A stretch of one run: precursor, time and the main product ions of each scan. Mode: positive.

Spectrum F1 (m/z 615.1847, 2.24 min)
m/z (Th),Int.
79.0217,6
141.0497,6
301.0695,10
337.1057,100
338.1044,16
402.0679,5
409.1816,15
425.0859,7
506.0085,5
523.1281,8

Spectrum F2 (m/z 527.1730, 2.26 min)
m/z (Th),Int.
184.0258,11
254.0240,11
283.1132,15
322.0432,13
333.1235,11
337.0999,11
418.4975,11
466.1656,11
468.6514,12
527.1745,100

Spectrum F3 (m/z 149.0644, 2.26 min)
m/z (Th),Int.
87.0441,9
97.0071,8
105.0331,100
106.0366,8
121.0305,9
122.0164,8
135.1030,19

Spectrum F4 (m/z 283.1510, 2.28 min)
m/z (Th),Int.
109.0646,6
159.9907,6
196.0712,5
201.0459,5
237.0472,6
242.0273,5
257.0651,5
265.1479,12
266.1582,6
283.1525,100

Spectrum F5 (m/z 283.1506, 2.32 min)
m/z (Th),Int.
111.1164,7
121.0227,6
178.0959,7
195.1172,7
197.0800,7
235.1613,6
237.1098,6
265.1276,6
281.1461,18
283.1520,100

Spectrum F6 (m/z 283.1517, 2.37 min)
m/z (Th),Int.
130.0739,8
132.0583,8
133.0676,7
164.1485,6
173.0307,10
193.1145,7
245.0322,7
257.0459,6
265.1397,23
283.1494,100

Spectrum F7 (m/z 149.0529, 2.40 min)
m/z (Th),Int.
77.0399,25
95.0469,17
105.0329,100
135.1025,12

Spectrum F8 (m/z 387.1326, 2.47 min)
m/z (Th),Int.
157.0151,6
159.0406,5
195.0321,18
213.0430,18
231.0543,58
249.0653,59
250.0646,8
299.1189,6
385.2224,5
387.1329,100

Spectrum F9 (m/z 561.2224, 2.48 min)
m/z (Th),Int.
195.0322,4
213.0440,9
214.0470,3
231.0538,36
249.0651,29
250.0638,4
337.1043,4
387.1327,100
388.1352,14
405.1449,8

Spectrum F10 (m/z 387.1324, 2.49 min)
m/z (Th),Int.
153.0198,8
175.0252,9
209.1504,9
210.1614,8
213.0436,33
231.0533,98
249.0633,78
251.0699,11
299.1089,8
387.1326,100

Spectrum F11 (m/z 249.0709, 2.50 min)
m/z (Th),Int.
83.0862,100
99.0453,45
121.1023,57
130.0703,59
136.0510,49
177.0654,51
179.0299,65
215.1366,49
216.0102,51
247.0282,71

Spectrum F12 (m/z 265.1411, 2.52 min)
m/z (Th),Int.
126.1053,22
163.1169,20
196.9374,19
204.0620,36
208.1026,26
215.0213,31
231.1345,22
235.0617,22
239.0664,20
265.1437,100

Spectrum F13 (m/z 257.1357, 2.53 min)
m/z (Th),Int.
105.0312,10
113.0587,7
133.0420,5
135.1210,6
160.9892,5
163.0859,12
189.0795,6
195.0559,7
238.1723,6
257.1337,100

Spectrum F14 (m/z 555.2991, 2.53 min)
m/z (Th),Int.
181.0497,3
214.0667,2
267.1571,4
287.0914,2
308.1128,2
337.1040,14
338.1026,3
361.0455,3
553.3444,2
555.2962,100

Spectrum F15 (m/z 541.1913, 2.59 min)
m/z (Th),Int.
181.0483,26
261.0009,14
267.1309,15
328.1230,13
337.0975,20
504.1664,16
507.4951,28
523.2785,22
539.2673,19
541.1871,100

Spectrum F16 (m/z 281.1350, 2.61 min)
m/z (Th),Int.
121.0257,6
125.0970,6
131.0873,6
139.0419,13
161.1013,6
181.0624,6
195.1016,6
233.0487,6
265.1402,7
281.1342,100

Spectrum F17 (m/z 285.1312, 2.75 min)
m/z (Th),Int.
139.1136,6
158.9941,7
163.1139,7
170.0364,7
171.0388,7
237.0297,12
245.0316,8
266.1343,7
271.3039,10
285.1299,100

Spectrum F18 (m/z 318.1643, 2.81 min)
m/z (Th),Int.
145.0948,8
149.0591,39
150.0614,61
181.0473,17
190.9788,8
263.1683,11
274.1321,9
288.0547,12
295.0510,8
318.1635,100

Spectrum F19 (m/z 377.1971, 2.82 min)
m/z (Th),Int.
74.8956,2
120.0837,2
133.0842,3
149.0669,2
349.1803,2
366.7074,2
374.6859,5
375.1931,5
375.6903,3
377.1973,100

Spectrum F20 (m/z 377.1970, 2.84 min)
m/z (Th),Int.
89.0590,7
145.0846,2
149.0568,6
269.1281,2
318.1614,3
366.7063,3
374.6942,6
375.1176,2
375.1887,9
377.1970,100

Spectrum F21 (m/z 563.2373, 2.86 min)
m/z (Th),Int.
209.0505,17
227.0606,14
245.0715,52
263.0818,49
301.0948,32
302.0991,21
319.1029,84
320.1107,17
337.1081,11
563.2368,100

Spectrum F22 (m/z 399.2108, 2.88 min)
m/z (Th),Int.
89.0599,4
133.0870,3
177.1144,1
361.1831,4
388.7227,2
393.2107,2
396.7047,12
397.2032,3
397.7032,1
399.2097,100

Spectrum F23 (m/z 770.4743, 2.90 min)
m/z (Th),Int.
89.0593,15
109.0658,6
133.0848,37
177.1107,13
341.1968,7
483.5748,7
753.3544,6
753.4510,24
754.4570,7
770.4724,100

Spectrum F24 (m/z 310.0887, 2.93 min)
m/z (Th),Int.
128.0608,49
146.9846,61
169.0887,43
185.0486,42
215.0272,51
245.0580,63
263.0833,84
293.0714,54
308.1436,78
310.0875,100

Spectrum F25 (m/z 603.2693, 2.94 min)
m/z (Th),Int.
209.0494,6
227.0586,18
245.0699,40
263.0802,46
264.0828,4
281.0923,3
415.1640,100
416.1671,22
417.1667,5
433.1746,6

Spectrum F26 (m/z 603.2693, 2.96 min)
m/z (Th),Int.
209.0473,4
227.0593,16
245.0700,38
246.0737,4
263.0796,43
264.0844,4
281.0901,3
415.1641,100
416.1687,19
433.1743,5

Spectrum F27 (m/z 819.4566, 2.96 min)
m/z (Th),Int.
255.0619,5
443.1644,2
444.1661,1
445.1844,1
570.8861,1
627.2348,1
815.3667,1
815.5053,1
816.5297,1
819.4561,100

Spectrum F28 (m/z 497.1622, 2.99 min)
m/z (Th),Int.
181.0520,8
215.1802,6
255.1247,5
269.1323,5
307.1522,8
358.1266,7
437.1469,5
491.2687,9
495.2530,5
497.1609,100

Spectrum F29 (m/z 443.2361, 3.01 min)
m/z (Th),Int.
89.0609,4
101.0559,3
133.0868,5
349.1794,2
393.2113,4
432.2445,7
437.2397,3
440.2299,5
440.7266,10
443.2367,100

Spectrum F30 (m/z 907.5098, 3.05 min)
m/z (Th),Int.
89.0580,1
221.1334,1
513.2738,1
793.5961,1
813.0256,1
866.9811,1
897.2347,1
903.5536,3
904.5612,1
907.5089,100

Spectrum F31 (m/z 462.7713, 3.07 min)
m/z (Th),Int.
89.0591,76
133.0848,65
177.1132,32
217.1299,20
233.0717,19
283.1410,17
361.1849,25
441.2276,39
443.2690,47
454.2570,100

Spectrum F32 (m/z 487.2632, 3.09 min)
m/z (Th),Int.
89.0592,4
133.0854,5
177.1112,2
437.2358,3
476.2757,7
476.7716,4
484.2527,14
484.7533,10
485.2534,4
487.2629,100

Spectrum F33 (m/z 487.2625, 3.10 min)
m/z (Th),Int.
89.0595,6
133.0852,6
177.1117,3
476.2729,10
476.7752,7
477.2755,3
484.2554,13
484.7545,9
485.2568,3
487.2626,100

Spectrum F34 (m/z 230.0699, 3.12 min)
m/z (Th),Int.
105.0334,69
149.0591,18
150.0626,15
160.9889,9
163.0277,7
179.0002,12
197.0116,27
215.0224,39
225.0642,6
230.0700,100

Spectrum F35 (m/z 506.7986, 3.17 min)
m/z (Th),Int.
89.0592,100
101.0627,30
133.0869,85
177.1140,23
221.1399,23
282.0833,21
295.0467,33
423.2457,27
498.2830,29
505.2944,19

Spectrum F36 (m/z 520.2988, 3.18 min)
m/z (Th),Int.
87.0452,16
89.0599,100
133.0849,86
166.0894,20
177.1115,45
349.1886,14
393.2094,15
437.2336,13
481.2617,24
520.2990,27

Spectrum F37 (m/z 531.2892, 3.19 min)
m/z (Th),Int.
89.0581,5
133.0844,7
481.2663,4
520.2990,8
520.8008,8
521.3035,3
528.2797,13
528.7817,9
529.2776,4
531.2896,100

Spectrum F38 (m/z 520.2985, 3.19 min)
m/z (Th),Int.
89.0604,100
101.0576,17
133.0847,76
177.1114,37
225.1261,12
309.1635,12
437.2375,19
481.2550,27
493.2654,15
520.2979,26

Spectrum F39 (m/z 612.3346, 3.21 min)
m/z (Th),Int.
133.0876,7
189.0390,6
291.0965,6
337.1052,7
601.3457,20
601.8449,9
609.3242,22
609.8257,12
610.3235,13
612.3362,100

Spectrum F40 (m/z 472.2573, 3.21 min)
m/z (Th),Int.
89.0611,6
133.0866,11
144.0742,8
177.1113,5
210.1190,6
261.1070,6
461.2687,8
469.2552,9
470.2429,4
472.2593,100

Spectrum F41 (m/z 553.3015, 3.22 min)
m/z (Th),Int.
89.0607,8
133.0845,7
525.2831,3
542.3133,17
542.8160,11
543.3126,3
550.2973,12
550.8106,6
551.3204,4
553.3041,100

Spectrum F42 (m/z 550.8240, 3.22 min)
m/z (Th),Int.
89.0602,77
133.0870,93
337.1082,75
338.1076,63
339.1105,28
437.2408,23
537.2791,23
542.3141,100
542.8149,79
549.1599,22

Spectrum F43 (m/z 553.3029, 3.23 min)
m/z (Th),Int.
89.0598,6
133.0887,7
177.1131,3
337.1001,4
542.3123,13
542.8156,6
550.2932,9
550.8137,7
551.3152,4
553.3026,100

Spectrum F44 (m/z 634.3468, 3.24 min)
m/z (Th),Int.
177.1109,9
323.1455,9
344.1725,11
443.0973,6
623.3580,10
630.8495,6
631.3335,17
631.8558,19
632.3475,7
634.3459,100

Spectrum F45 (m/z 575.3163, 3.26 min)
m/z (Th),Int.
89.0597,9
133.0838,5
337.1028,7
365.1377,18
564.3276,12
564.8302,8
572.3110,16
572.8123,9
573.3020,6
575.3174,100

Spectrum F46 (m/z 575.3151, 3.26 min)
m/z (Th),Int.
89.0605,7
133.0849,5
337.1055,8
365.1348,14
564.3296,9
564.8250,9
572.3045,10
572.8162,7
573.3247,5
575.3169,100

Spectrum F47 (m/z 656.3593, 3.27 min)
m/z (Th),Int.
89.0598,9
133.0849,13
337.1091,10
338.1108,16
645.3892,6
645.8720,13
653.3467,14
653.8679,15
654.3915,10
656.3654,100

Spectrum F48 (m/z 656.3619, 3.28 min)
m/z (Th),Int.
89.0605,23
133.0849,26
273.1504,13
337.1091,38
338.1139,15
339.1148,20
513.2483,14
653.3491,35
653.8876,25
656.3602,100

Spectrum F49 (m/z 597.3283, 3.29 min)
m/z (Th),Int.
89.0609,7
133.0846,9
179.0716,5
337.1046,9
586.3342,12
586.8399,9
594.3248,17
594.8413,9
595.3575,7
597.3309,100

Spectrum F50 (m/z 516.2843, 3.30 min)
m/z (Th),Int.
89.0598,8
133.0838,7
175.1499,9
193.1567,9
211.1679,17
212.1743,6
505.2980,8
513.7744,7
514.2964,7
516.2861,100

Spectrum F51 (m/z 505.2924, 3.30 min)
m/z (Th),Int.
87.0452,16
89.0484,19
89.0617,32
133.0857,100
177.1104,26
188.1029,30
337.1056,15
481.1013,13
498.7999,14
502.7638,17

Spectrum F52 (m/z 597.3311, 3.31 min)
m/z (Th),Int.
89.0627,6
133.0845,17
337.1046,11
485.1793,5
569.3086,4
586.8391,12
594.3217,4
594.8546,12
595.3394,10
597.3318,100

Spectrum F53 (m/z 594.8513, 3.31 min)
m/z (Th),Int.
89.0602,74
277.1059,48
291.1639,43
337.1089,88
344.1382,53
437.2391,55
569.2961,53
586.3392,100
587.3466,44
594.8519,97

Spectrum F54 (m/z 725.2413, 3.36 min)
m/z (Th),Int.
338.1023,8
368.1233,9
397.0703,8
721.3896,14
721.9008,14
722.3337,11
722.4006,84
722.9094,72
723.3979,26
725.2435,100

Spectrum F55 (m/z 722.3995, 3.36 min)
m/z (Th),Int.
95.9382,14
181.0489,36
197.0081,13
343.1050,13
711.4233,23
711.9128,15
719.3928,18
719.8679,15
720.4201,22
722.4064,100

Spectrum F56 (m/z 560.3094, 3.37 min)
m/z (Th),Int.
89.0628,6
133.0852,12
254.1353,6
337.1093,12
549.3275,6
549.8213,11
557.8317,18
558.2940,7
558.3429,13
560.3114,100

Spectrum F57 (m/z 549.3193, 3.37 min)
m/z (Th),Int.
89.0607,14
133.0851,15
144.0759,12
188.1023,10
201.1303,9
232.1287,9
233.0786,29
337.1048,100
338.1103,20
546.8400,14

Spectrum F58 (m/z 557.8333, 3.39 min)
m/z (Th),Int.
89.0612,100
191.0538,55
210.1194,52
312.1455,55
326.0990,55
417.1530,66
461.2628,53
504.0251,53
550.9631,53
557.8275,64

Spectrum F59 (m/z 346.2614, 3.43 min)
m/z (Th),Int.
99.0795,12
137.1384,10
141.0957,10
160.1308,24
164.0828,13
173.1175,16
174.0745,11
183.1108,14
258.1034,10
346.2616,100

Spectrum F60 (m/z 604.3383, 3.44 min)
m/z (Th),Int.
133.0863,11
149.0576,7
177.1083,11
210.1145,8
337.1065,16
365.1454,9
593.3524,16
601.8660,18
602.3268,7
604.3373,100

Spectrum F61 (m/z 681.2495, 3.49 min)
m/z (Th),Int.
112.0867,7
181.0500,6
337.1032,57
338.1010,7
339.1031,7
365.1364,100
366.1332,17
367.1423,7
460.3889,7
681.2558,17

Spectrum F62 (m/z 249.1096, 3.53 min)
m/z (Th),Int.
116.0594,3
141.8415,5
144.9861,3
155.0677,3
184.0698,4
188.0350,2
197.0098,3
201.9590,3
202.0264,4
249.1103,100

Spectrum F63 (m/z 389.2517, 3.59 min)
m/z (Th),Int.
179.0066,4
189.9837,4
199.0985,4
217.0809,6
245.1392,6
290.0960,4
309.1674,4
369.1246,5
387.2368,18
389.2508,100

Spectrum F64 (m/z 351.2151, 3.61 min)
m/z (Th),Int.
183.7809,4
241.1375,3
307.0836,3
324.3649,3
325.0618,3
330.0553,3
341.1672,3
349.1614,7
349.1969,16
351.2133,100

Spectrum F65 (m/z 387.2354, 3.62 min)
m/z (Th),Int.
104.0992,11
128.0783,9
155.0361,13
175.1159,10
215.0564,9
230.1371,14
329.0863,8
370.2614,10
383.1328,8
387.2343,100

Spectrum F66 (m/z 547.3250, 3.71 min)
m/z (Th),Int.
177.0559,10
231.9091,8
234.0842,12
298.1688,14
337.0476,9
337.1025,100
338.1079,18
422.2444,17
545.3008,8
547.3277,30

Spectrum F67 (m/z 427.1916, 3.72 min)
m/z (Th),Int.
156.9999,6
209.0821,7
239.0872,5
329.1919,7
367.1965,9
387.6977,6
407.1025,6
425.2119,28
425.2619,11
427.1956,100

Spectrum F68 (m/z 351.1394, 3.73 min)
m/z (Th),Int.
174.9934,14
224.1287,15
239.9355,15
263.0518,14
269.1341,17
274.0395,13
293.1667,16
316.1989,14
349.1985,100
351.1407,46

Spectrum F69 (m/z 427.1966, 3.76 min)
m/z (Th),Int.
180.1176,9
220.9901,7
253.1395,8
318.6602,9
331.8712,14
355.1091,11
407.0342,9
425.1584,15
425.2156,100
427.1948,83

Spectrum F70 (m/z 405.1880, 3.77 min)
m/z (Th),Int.
149.1001,19
167.0786,14
199.1015,35
228.1287,16
243.1199,18
245.1317,19
257.0478,17
385.2232,16
387.1983,39
405.1846,100

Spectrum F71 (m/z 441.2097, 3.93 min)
m/z (Th),Int.
137.0582,6
175.1328,7
249.1567,7
253.0207,6
261.1105,13
290.0672,8
425.3087,19
439.1490,7
439.2295,10
441.2138,100

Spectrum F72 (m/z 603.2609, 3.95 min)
m/z (Th),Int.
261.1108,40
262.1049,4
315.7074,2
363.1908,4
365.0907,4
365.1347,100
366.1361,22
366.1805,3
367.1398,7
367.2114,4

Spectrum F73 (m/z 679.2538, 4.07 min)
m/z (Th),Int.
190.1302,6
337.1031,52
338.1063,11
349.1901,6
353.2324,16
365.1375,100
365.1990,6
366.1373,29
367.1447,8
624.5770,5

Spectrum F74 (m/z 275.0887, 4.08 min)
m/z (Th),Int.
135.1179,18
150.0914,12
178.0629,8
219.0793,15
229.1285,8
230.9960,7
232.0209,7
234.9452,11
238.0412,9
275.0864,100

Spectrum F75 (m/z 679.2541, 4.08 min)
m/z (Th),Int.
95.0865,5
181.1246,6
337.0993,46
338.1044,22
365.1368,100
365.2087,7
366.1400,27
367.1324,9
465.2187,6
677.3658,5

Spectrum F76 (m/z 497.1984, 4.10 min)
m/z (Th),Int.
129.0697,8
179.0051,11
273.1064,8
293.2108,10
337.1018,11
377.1581,21
427.1560,8
438.1859,10
459.2792,9
497.2002,100

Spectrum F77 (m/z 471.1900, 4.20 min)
m/z (Th),Int.
180.0973,6
209.0523,13
227.0617,13
245.0682,31
246.0737,9
261.1180,13
263.0791,29
301.0914,12
469.2409,12
471.1906,100

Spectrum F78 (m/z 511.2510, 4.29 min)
m/z (Th),Int.
127.1085,6
143.1028,9
145.1064,8
216.0221,9
261.1014,8
315.1939,7
318.2102,9
501.3016,8
509.3015,14
511.2500,100

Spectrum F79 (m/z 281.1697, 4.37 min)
m/z (Th),Int.
74.9717,9
94.1074,8
136.1104,8
141.0910,7
155.0585,9
197.0623,8
205.0616,12
208.1176,8
231.1205,7
281.1718,100

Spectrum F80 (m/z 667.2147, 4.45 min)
m/z (Th),Int.
337.0545,3
337.1041,56
338.1057,12
353.0998,100
354.1036,23

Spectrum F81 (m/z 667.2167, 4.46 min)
m/z (Th),Int.
175.0313,3
337.1050,58
337.1899,3
338.1073,15
343.1389,2
353.0092,3
353.0997,100
353.2297,3
354.1043,31
569.1189,2

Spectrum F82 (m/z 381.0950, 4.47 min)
m/z (Th),Int.
99.0434,10
207.7898,9
209.0927,8
211.1277,8
255.0551,10
259.2076,7
332.8547,9
364.2086,8
379.1649,11
381.0905,100

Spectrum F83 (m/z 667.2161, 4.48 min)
m/z (Th),Int.
335.1765,10
337.1037,48
338.1100,21
351.1591,7
353.0997,100
353.2159,6
354.1082,26
429.2218,8
505.2262,6
665.3964,6

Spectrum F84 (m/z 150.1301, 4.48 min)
m/z (Th),Int.
81.0670,3
91.0579,2
105.0327,13
123.9775,2
134.0945,7
135.1037,12
150.1279,100

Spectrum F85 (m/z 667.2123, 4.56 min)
m/z (Th),Int.
335.2249,17
337.1046,100
337.1721,12
338.1112,44
353.0982,87
354.1049,26
355.0982,10
355.2407,10
609.2452,17
665.2979,11

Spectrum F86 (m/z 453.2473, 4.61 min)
m/z (Th),Int.
99.0812,11
193.1173,9
243.0961,8
337.0928,10
380.9522,8
391.0046,11
417.3344,12
424.2033,8
451.2628,14
453.2433,100

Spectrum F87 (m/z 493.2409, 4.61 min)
m/z (Th),Int.
81.0728,6
128.0649,6
251.2053,7
363.2606,7
422.3152,6
451.7776,9
462.1045,6
491.2056,8
491.2679,14
493.2440,100

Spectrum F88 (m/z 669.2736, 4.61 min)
m/z (Th),Int.
157.1034,17
227.1470,10
337.1126,13
353.1882,10
365.1404,13
369.1957,13
549.2283,15
609.2488,13
610.2512,12
669.2814,100

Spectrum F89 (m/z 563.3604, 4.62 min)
m/z (Th),Int.
171.1051,100
212.0165,67
214.1232,69
377.9791,75
401.2456,71
446.9154,73
494.1662,69
525.3128,77
546.1888,90
561.3748,69

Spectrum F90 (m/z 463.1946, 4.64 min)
m/z (Th),Int.
139.1185,4
192.1510,4
235.0851,5
241.1461,4
249.1238,4
291.1299,4
381.1268,4
425.4426,4
444.2693,5
463.1971,100

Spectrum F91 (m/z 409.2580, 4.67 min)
m/z (Th),Int.
153.0581,10
191.1823,11
221.0740,12
237.1774,13
286.1081,12
318.1220,12
362.9844,12
372.9412,11
407.2362,29
409.2565,100

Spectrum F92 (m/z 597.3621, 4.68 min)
m/z (Th),Int.
180.1005,100
181.1039,16
284.8715,14
303.1667,11
305.1851,55
337.1082,13
582.3331,14
595.3015,15
595.3570,13
597.3553,54

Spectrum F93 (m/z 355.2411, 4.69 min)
m/z (Th),Int.
124.0886,11
233.0614,6
247.1845,7
293.0962,6
294.1290,6
303.2016,6
326.0398,6
337.1891,6
353.2279,9
355.2434,100

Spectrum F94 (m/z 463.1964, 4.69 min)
m/z (Th),Int.
123.0420,10
143.0115,10
243.0834,11
350.1649,10
403.2280,11
438.0648,11
448.8181,10
460.3552,10
461.2607,11
463.1970,100

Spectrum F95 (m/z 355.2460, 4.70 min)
m/z (Th),Int.
97.1038,5
107.0873,7
163.1145,6
185.0450,6
219.1369,5
261.1289,7
293.1103,6
353.1093,6
353.2289,31
355.2419,100

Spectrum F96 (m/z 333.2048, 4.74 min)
m/z (Th),Int.
148.9732,7
149.0591,100
150.0603,7
185.0522,7
210.1491,7
234.1434,7
279.2364,12
280.2301,9
331.1526,6
333.2027,75

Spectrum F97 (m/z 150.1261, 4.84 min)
m/z (Th),Int.
105.0340,8
106.0364,3
120.0766,3
134.0977,4
135.1034,11
150.1274,100

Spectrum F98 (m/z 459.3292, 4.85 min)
m/z (Th),Int.
125.0590,17
247.1019,9
300.1347,15
337.2144,9
399.1906,12
416.2843,11
418.0977,11
433.3110,9
457.3212,15
459.3265,100

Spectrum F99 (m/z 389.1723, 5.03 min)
m/z (Th),Int.
105.0276,16
145.1008,14
163.0788,11
177.0311,16
309.2524,16
355.2782,15
371.2619,13
378.7011,11
387.2079,19
389.1686,100

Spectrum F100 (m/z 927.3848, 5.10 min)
m/z (Th),Int.
169.0999,7
229.9207,7
687.2804,7
747.3155,9
807.3420,16
867.3638,35
868.3472,11
923.0121,49
924.0103,19
927.3857,100

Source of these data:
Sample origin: Homo sapiens
Instrument: maXis
Preparation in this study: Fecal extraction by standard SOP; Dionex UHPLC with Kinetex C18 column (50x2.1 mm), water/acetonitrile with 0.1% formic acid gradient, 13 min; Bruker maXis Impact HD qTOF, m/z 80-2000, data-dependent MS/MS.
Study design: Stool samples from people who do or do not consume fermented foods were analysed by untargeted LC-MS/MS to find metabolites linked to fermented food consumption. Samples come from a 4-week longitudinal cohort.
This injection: material: feces
Study: Danone fermentation study
